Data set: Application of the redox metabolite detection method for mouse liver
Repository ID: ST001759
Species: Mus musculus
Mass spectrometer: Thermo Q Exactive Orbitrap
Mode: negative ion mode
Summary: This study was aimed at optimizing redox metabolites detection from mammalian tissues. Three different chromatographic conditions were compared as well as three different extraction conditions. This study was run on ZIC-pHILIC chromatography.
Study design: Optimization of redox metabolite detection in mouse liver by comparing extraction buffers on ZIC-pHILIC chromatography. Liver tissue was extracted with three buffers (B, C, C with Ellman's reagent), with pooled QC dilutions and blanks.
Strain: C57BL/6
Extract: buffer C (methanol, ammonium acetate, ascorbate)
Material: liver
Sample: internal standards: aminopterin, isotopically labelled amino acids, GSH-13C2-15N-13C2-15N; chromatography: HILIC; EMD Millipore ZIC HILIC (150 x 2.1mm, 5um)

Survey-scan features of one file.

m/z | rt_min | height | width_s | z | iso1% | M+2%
307.080 | 11.80 | 2.7e4 | 18 | - | - | -
333.029 | 11.82 | 1.7e5 | 13 | 2 | 21 | -
209.030 | 11.82 | 1.6e5 | 28 | - | - | -
304.061 | 11.82 | 1.1e5 | 13 | - | - | -
334.026 | 11.82 | 8.8e4 | 12 | 2 | 29 | -
152.535 | 11.82 | 8.7e4 | 15 | - | - | -
272.089 | 11.82 | 8.4e4 | 13 | - | - | -
207.015 | 11.82 | 7.1e4 | 13 | - | - | -
753.084 | 11.82 | 7.0e4 | 20 | 1 | 37 | -
203.043 | 11.82 | 6.1e4 | 7 | - | - | -
338.049 | 11.82 | 5.2e4 | 12 | - | - | -
273.002 | 11.82 | 4.6e4 | 12 | - | - | -
656.115 | 11.82 | 4.3e4 | 20 | - | - | -
278.999 | 11.82 | 4.2e4 | 21 | - | - | -
204.999 | 11.82 | 3.3e4 | 18 | - | - | -
293.534 | 11.82 | 2.7e4 | 9 | - | - | -
223.077 | 11.82 | 2.5e4 | 9 | - | - | -
335.025 | 11.82 | 2.2e4 | 9 | - | - | -
141.019 | 11.82 | 2.0e4 | 11 | - | - | -
263.475 | 11.82 | 2.0e4 | 10 | - | - | -
152.789 | 11.82 | 2.0e4 | 11 | - | - | -
652.100 | 11.84 | 2.5e4 | 18 | - | - | -
731.098 | 11.85 | 1.9e5 | 13 | - | - | -
151.040 | 11.85 | 1.3e5 | 142 | - | - | -
168.964 | 11.85 | 3.3e4 | 18 | - | - | -
138.971 | 11.85 | 3.2e4 | 15 | - | - | -
166.044 | 11.85 | 3.1e4 | 39 | - | - | -
252.915 | 11.85 | 3.0e4 | 7 | - | - | -
747.069 | 11.85 | 2.8e4 | 15 | - | - | -
93.019 | 11.85 | 2.7e4 | 64 | - | - | -
689.050 | 11.85 | 2.6e4 | 22 | - | - | -
223.134 | 11.85 | 2.4e4 | 11 | - | - | -
671.058 | 11.85 | 2.4e4 | 9 | - | - | -
162.958 | 11.85 | 2.4e4 | 13 | - | - | -
70.350 | 11.85 | 2.3e4 | 18 | - | - | -
701.087 | 11.85 | 2.0e4 | 11 | - | - | -
275.017 | 11.89 | 1.7e5 | 14 | - | - | -
359.043 | 11.89 | 1.7e5 | 13 | 1 | 14 | -
554.125 | 11.89 | 9.7e4 | 11 | 1 | 28 | -
98.956 | 11.89 | 5.9e4 | 15 | - | - | -
